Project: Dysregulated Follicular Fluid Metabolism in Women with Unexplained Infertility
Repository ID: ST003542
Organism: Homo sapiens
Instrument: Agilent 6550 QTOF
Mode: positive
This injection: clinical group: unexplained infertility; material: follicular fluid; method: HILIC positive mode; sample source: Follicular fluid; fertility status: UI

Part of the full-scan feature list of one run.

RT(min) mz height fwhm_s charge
1.03 898.604 4.4e4 10 1
1.03 410.217 3.0e4 10 1
1.03 942.628 2.0e4 10 -
1.03 440.406 1.7e4 8 -
1.03 194.116 1.6e4 10 -
1.03 570.450 1.6e4 15 1
1.03 614.477 1.5e4 15 1
1.03 526.426 1.4e4 15 -
1.03 658.502 1.3e4 15 -
1.03 716.559 1.0e4 8 -
1.03 702.528 1.0e4 18 -
1.03 397.305 9.2e3 10 -
1.03 424.360 8.3e3 15 -
1.03 659.476 7.7e3 13 -
1.07 376.259 1.1e7 10 1
1.07 393.284 1.4e6 10 1
1.07 398.239 5.2e5 10 1
1.07 434.310 3.6e5 10 1
1.07 678.475 3.0e5 10 1
1.07 634.449 3.0e5 10 1
1.07 722.501 2.7e5 10 1
1.07 590.423 2.3e5 10 1
1.07 766.527 2.1e5 10 1
1.07 315.230 1.8e5 10 -
1.07 546.396 1.4e5 10 1
1.07 238.098 9.6e4 8 1
1.07 292.200 9.6e4 10 -
1.07 414.212 7.3e4 10 -
1.07 752.510 6.1e4 10 1
1.07 502.370 6.1e4 10 -
1.07 599.385 4.6e4 15 1
1.07 869.812 4.4e4 10 -
1.07 620.432 4.1e4 10 1
1.07 576.406 3.9e4 10 1
1.07 708.484 3.2e4 10 1
1.07 293.184 2.9e4 8 -
1.07 532.381 2.8e4 8 1
1.07 302.184 2.8e4 8 -
1.07 220.087 2.4e4 8 -
1.07 275.173 2.3e4 8 -
1.07 614.443 1.8e4 10 1
1.07 841.780 1.6e4 10 -
1.07 488.353 1.4e4 10 -
1.07 556.437 1.4e4 15 -
1.07 600.463 1.4e4 19 -
1.07 512.411 1.4e4 15 -
1.07 128.061 1.3e4 10 -
1.07 227.199 1.2e4 10 -
1.07 449.345 1.2e4 10 -
1.07 644.489 1.1e4 15 -
1.07 688.515 8.3e3 21 -
1.07 468.386 8.2e3 18 -
1.07 399.320 7.4e3 10 -
1.07 744.445 7.3e3 10 -
1.12 609.278 4.2e6 10 1
1.12 415.210 6.1e5 13 1
1.12 316.211 3.0e5 10 1
1.12 984.527 2.0e5 10 1
1.12 119.084 1.6e5 8 -
1.12 191.178 1.0e5 10 -
1.12 473.261 6.9e4 26 -
1.12 135.116 6.6e4 10 -
1.12 286.141 5.2e4 10 -
1.12 432.235 5.1e4 8 -
1.12 105.069 5.1e4 10 -
1.12 209.188 2.8e4 10 -
1.12 279.091 2.5e4 8 -
1.12 332.277 2.3e4 10 -
1.12 115.053 2.0e4 13 -
1.12 360.237 1.9e4 13 -
1.12 341.266 1.8e4 10 -
1.12 579.265 1.7e4 10 -
1.12 297.239 1.6e4 10 -
1.12 151.095 1.6e4 10 -
1.12 331.224 1.5e4 8 -
1.12 625.270 1.5e4 8 -
1.12 397.208 1.0e4 21 -
1.12 896.712 8.9e3 8 -
1.12 430.297 8.8e3 8 -
1.16 485.355 1.7e5 8 1
1.16 274.272 8.2e4 8 -
1.16 114.090 2.2e4 8 -
1.16 272.183 1.8e4 8 -
1.16 476.302 1.6e4 8 -
1.16 520.328 1.5e4 8 -
1.16 564.354 1.4e4 8 -
1.16 246.240 1.3e4 8 -
1.16 346.220 1.3e4 8 -
1.16 388.251 1.0e4 21 -
1.20 782.566 2.5e6 13 1
1.20 810.597 1.6e6 13 1
1.20 806.565 9.3e5 13 1
1.20 808.580 6.0e5 13 1
1.20 834.596 3.9e5 13 1
1.20 768.585 2.3e5 13 1
1.20 836.610 1.9e5 13 1
1.20 794.601 1.9e5 13 1
1.20 766.569 1.2e5 13 1
1.20 796.614 1.1e5 21 1
1.20 792.584 5.6e4 13 -
1.25 758.566 4.3e6 13 1
1.25 786.596 2.4e6 13 1
1.25 760.580 1.9e6 13 1
1.25 784.580 1.8e6 13 1
1.25 812.611 7.7e5 16 1
1.25 734.565 2.1e5 13 1
1.25 184.072 2.0e5 21 -
1.25 780.547 1.1e5 19 1
1.25 732.549 8.8e4 13 1
1.25 756.549 7.8e4 13 1
1.25 742.569 7.3e4 13 1
1.25 744.583 6.0e4 13 1
1.25 746.597 3.3e4 16 1
1.25 772.591 3.3e4 13 -
1.25 730.532 2.6e4 10 -
1.25 706.532 1.8e4 13 1
1.25 774.593 1.3e4 16 -
1.25 720.583 1.2e4 16 1
1.25 754.532 1.1e4 16 -
1.25 718.570 1.1e4 13 -
1.33 227.174 2.5e4 16 1
1.37 877.799 2.2e5 13 1
1.37 850.779 1.5e5 16 1
1.37 340.257 9.9e4 16 1
1.37 453.340 6.4e4 36 1
1.37 902.809 5.9e4 13 1
1.37 904.823 3.0e4 20 1
1.37 579.527 2.1e4 19 1
1.37 605.543 1.4e4 16 1
1.37 824.761 1.3e4 20 1
1.37 369.348 1.2e4 36 -
1.37 362.238 1.1e4 13 -
1.37 243.181 8.0e3 25 2
1.37 322.246 7.4e3 16 -
1.42 805.612 8.0e3 29 -
1.42 248.219 7.5e3 22 -
1.42 250.985 7.4e3 20 -
1.47 811.663 3.9e5 41 1
1.47 785.647 2.6e5 43 -
1.47 809.644 7.3e4 37 -
1.47 757.615 5.2e4 34 -
1.47 807.625 3.6e4 13 -
1.47 833.642 1.5e4 43 -
1.47 540.423 1.2e4 15 -
1.47 189.100 1.1e4 17 -
1.47 752.554 1.0e4 41 -
1.47 781.610 1.0e4 43 -
1.47 750.536 9.3e3 31 -
1.47 568.451 8.8e3 13 -
1.47 764.519 8.0e3 32 1
1.47 748.522 7.7e3 25 1
1.52 703.571 1.4e6 41 1
1.52 813.679 4.9e5 46 1
1.52 787.661 2.6e5 44 1
1.52 701.555 2.6e5 41 1
1.52 731.601 1.8e5 38 1
1.52 729.585 1.2e5 34 1
1.52 246.204 6.1e4 20 1
1.52 799.662 5.9e4 41 1
1.52 725.551 5.9e4 44 1
1.52 801.677 5.7e4 47 1
1.52 835.655 2.6e4 34 -
1.52 773.643 2.2e4 46 1
1.52 566.422 1.5e4 22 -
1.52 102.127 1.3e4 46 -
1.52 426.354 1.2e4 32 1
1.52 717.583 1.1e4 41 -
1.52 723.533 1.1e4 44 -
1.52 424.339 1.1e4 35 1
1.52 724.528 1.0e4 38 -
1.52 753.577 1.0e4 43 -
1.52 837.668 8.5e3 31 -
1.52 677.546 8.3e3 44 1
1.58 293.241 9.2e4 43 1
1.58 689.553 2.4e4 44 1
1.58 741.524 2.0e4 41 -
1.58 160.131 1.5e4 51 -
1.58 673.522 9.3e3 44 -
1.66 202.179 9.4e5 23 1
1.66 102.090 1.9e4 23 -
1.66 441.328 8.8e3 26 1
1.74 675.538 7.7e4 44 1
1.74 400.338 1.1e4 38 1
1.78 817.699 1.2e4 47 -
1.78 279.135 8.5e3 49 -
1.78 350.171 8.1e3 49 1
1.78 275.103 7.9e3 47 -
1.85 235.059 2.4e4 38 1
1.85 121.038 2.2e4 29 -
1.85 370.292 2.1e4 29 1
1.90 104.106 6.5e4 22 1
1.90 368.276 1.2e4 25 1
2.05 158.152 1.1e4 43 -
2.05 856.574 9.7e3 26 1
2.10 834.596 3.4e5 23 1
2.10 832.577 6.5e4 26 1
2.10 820.611 2.2e4 26 1
2.10 830.560 2.1e4 26 1
2.10 822.628 1.8e4 29 1
2.10 818.600 1.7e4 26 1
2.10 790.568 1.5e4 18 1
2.10 848.549 1.1e4 33 1
2.10 878.691 9.0e3 36 1
2.10 850.657 8.1e3 29 -
2.10 876.675 8.1e3 26 1
2.15 806.565 6.9e5 31 1
2.15 809.583 2.0e5 31 -
2.15 836.609 1.6e5 23 1
2.15 794.600 1.5e5 26 1
2.15 766.569 9.8e4 26 1
2.15 796.613 9.0e4 31 -
2.15 838.624 6.7e4 26 1
2.15 792.583 4.8e4 26 1
2.15 804.545 4.2e4 58 1
2.15 828.544 1.6e4 38 1
2.15 820.519 1.3e4 75 1
2.15 824.641 1.1e4 34 1
2.29 784.580 1.3e6 36 1
2.29 822.533 9.2e3 88 -
2.29 754.532 8.5e3 39 -
2.33 786.596 1.8e6 37 1
2.33 756.548 5.5e4 34 1
2.33 744.582 4.5e4 37 1
2.33 796.521 2.2e4 65 1
2.33 772.590 2.2e4 37 1
2.33 824.549 1.3e4 90 -
2.33 816.623 1.1e4 93 1
2.38 758.565 3.1e6 34 1
2.38 760.580 1.3e6 31 1
2.38 732.548 6.2e4 28 1
2.38 746.597 2.8e4 31 1
2.38 730.532 1.9e4 31 1
2.38 577.477 8.2e3 18 1
2.38 718.574 7.8e3 78 -
2.38 423.166 7.3e3 13 -
2.46 734.565 1.6e5 31 1
2.46 184.072 1.1e5 42 -
2.50 706.532 1.4e4 25 1
2.50 506.356 1.3e4 53 -
2.50 720.581 1.2e4 29 1
2.55 480.340 2.4e4 80 1
2.55 572.365 7.5e3 87 1
2.62 544.336 2.1e5 67 1
2.62 568.335 5.1e4 66 1
2.67 524.368 1.5e6 71 1
2.67 522.352 4.7e5 71 1
2.67 546.350 1.7e5 68 1
2.71 478.325 3.6e4 60 -
2.71 510.352 2.8e4 75 1
2.71 562.322 1.5e4 71 1
2.77 114.065 2.5e5 27 1
2.83 528.266 1.1e4 30 1
2.83 776.506 9.3e3 30 1
2.88 520.337 5.8e5 74 1
2.88 534.291 5.2e4 65 1
2.88 479.328 8.6e3 67 -
2.94 496.337 5.1e6 75 1
2.94 991.664 3.5e4 40 1
3.00 518.319 2.6e5 72 1
3.00 542.317 2.7e4 77 -
3.00 585.369 7.4e3 31 1
3.05 494.320 8.2e4 71 -
3.05 459.244 1.1e4 83 -
3.11 482.356 4.1e4 73 -
3.17 426.354 2.0e4 24 1
3.22 468.305 6.6e4 75 -
3.22 424.339 2.4e4 24 1
3.22 576.276 9.6e3 79 1
3.28 483.360 9.9e3 86 1
3.34 690.395 3.5e4 83 1
3.34 400.339 2.5e4 28 1
3.34 398.323 1.5e4 28 1
3.34 394.291 9.8e3 31 1
3.39 396.307 8.5e3 28 1
3.45 370.292 5.1e4 24 1
3.45 372.307 1.1e4 28 1
3.51 227.148 8.1e3 104 -
3.57 368.276 3.1e4 28 1
3.57 722.503 8.0e3 72 -
3.63 538.534 7.5e3 118 -
3.69 342.261 2.5e4 28 1
3.69 344.276 2.4e4 28 1
3.69 159.045 1.8e4 62 -
3.69 142.096 1.2e4 75 -
3.69 213.132 1.1e4 97 -
3.69 135.010 7.6e3 59 -
3.74 663.449 6.3e4 121 1
3.74 338.339 1.8e4 88 1
3.74 197.138 1.5e4 122 1
3.74 118.085 1.5e4 98 -
3.74 721.500 1.4e4 72 -
3.74 156.111 1.1e4 92 -
3.74 113.106 8.1e3 102 -
3.81 235.059 1.2e5 59 1
3.81 565.562 1.8e4 111 1
3.81 531.403 1.5e4 104 -
3.81 473.260 1.3e4 68 1
3.81 204.067 1.1e4 78 -
3.81 150.111 8.6e3 99 -
3.87 537.530 2.0e4 118 -
3.87 249.074 1.8e4 72 -
3.87 154.096 9.3e3 100 -
3.93 415.208 3.8e4 91 -
3.93 316.245 3.6e4 24 1
3.93 126.101 2.9e4 91 -
3.93 274.272 1.8e4 123 -
3.93 119.085 1.1e4 84 -
3.93 140.117 1.1e4 95 -
3.98 609.276 1.3e5 101 1
3.98 314.230 3.9e4 27 1
3.98 275.103 1.6e4 84 -
3.98 283.130 8.4e3 83 -
3.98 230.246 7.4e3 95 -
4.04 250.985 1.5e4 78 -
4.04 290.267 8.1e3 106 -
4.09 805.614 1.7e4 22 1
4.09 734.616 1.3e4 28 1
4.09 121.038 7.6e3 81 -
4.14 706.585 6.0e4 30 1
4.14 807.630 5.3e4 22 1
4.20 811.665 9.1e5 19 1
4.20 809.647 1.6e5 19 1
4.20 835.660 5.9e4 19 1
4.20 833.644 3.3e4 22 1
4.20 837.673 2.4e4 24 1
4.20 288.214 1.6e4 22 -
4.20 779.596 7.8e3 24 -
4.20 825.673 7.6e3 24 1
4.25 813.680 1.6e6 21 1
4.25 787.664 7.0e5 24 1
4.25 815.694 6.6e5 27 1
4.25 785.649 6.1e5 18 1
4.25 801.679 2.7e5 21 1
4.25 799.664 2.1e5 21 1
4.25 783.631 5.8e4 18 1
4.25 827.692 2.1e4 21 1
4.25 781.614 1.9e4 21 -
4.25 851.632 1.7e4 21 1
4.25 797.642 1.5e4 21 1
4.25 771.630 1.2e4 18 -
4.25 829.705 1.2e4 24 1
4.25 755.598 9.7e3 21 1
4.25 823.657 9.6e3 24 1
4.25 849.617 9.1e3 18 1
4.29 759.632 2.7e5 17 1
4.29 757.617 1.2e5 21 1
4.29 773.647 6.9e4 21 1
4.29 745.613 1.3e4 21 1
4.29 825.617 9.3e3 21 1
4.29 853.645 8.8e3 24 1
4.29 823.602 7.4e3 17 1
4.35 731.602 4.4e5 17 1
4.35 729.586 2.5e5 21 1
4.35 717.584 2.8e4 17 1
4.35 753.576 1.6e4 21 1
4.39 703.571 3.4e6 18 1
4.39 701.556 6.1e5 14 1
4.39 184.072 4.2e5 28 1
4.39 725.551 1.1e5 21 1
4.39 741.525 7.7e4 15 1
4.39 689.554 7.1e4 15 1
4.39 752.554 2.1e4 14 -
4.39 724.528 1.8e4 18 -
4.39 723.535 1.8e4 17 -
4.39 750.536 1.6e4 14 -
4.39 739.508 1.3e4 15 -
4.39 748.521 1.2e4 14 1
4.39 897.628 1.1e4 34 1
4.39 124.998 8.3e3 34 -
4.43 675.539 2.9e5 15 1
4.43 480.341 1.7e5 14 1
4.43 768.551 3.2e4 12 1
4.43 673.522 3.0e4 15 1
4.43 764.515 1.5e4 12 1
4.43 740.514 1.4e4 18 -
4.43 792.548 1.1e4 18 1
4.43 766.531 1.0e4 12 1
4.49 744.548 2.1e4 12 1
4.49 647.506 1.3e4 14 1
4.54 544.336 1.2e6 16 1
4.54 568.336 3.6e5 13 1
4.54 570.350 1.0e5 13 1
4.54 188.069 9.0e4 16 1
4.54 247.142 5.3e4 16 1
4.54 572.366 5.0e4 13 1
4.54 550.380 3.0e4 13 1
4.54 566.317 2.9e4 13 1
4.54 582.290 2.7e4 13 1
4.54 118.064 2.1e4 18 -
4.54 144.079 1.8e4 16 -
4.54 718.425 1.4e4 19 1
4.54 552.396 1.4e4 13 -
4.54 146.058 1.2e4 16 -
4.54 584.305 1.1e4 16 -
4.54 538.382 1.0e4 16 -
4.54 606.292 8.7e3 13 -
4.54 590.317 8.6e3 13 -
4.54 716.516 7.2e3 12 -
4.59 524.368 6.2e6 16 1
4.59 522.352 1.8e6 16 1
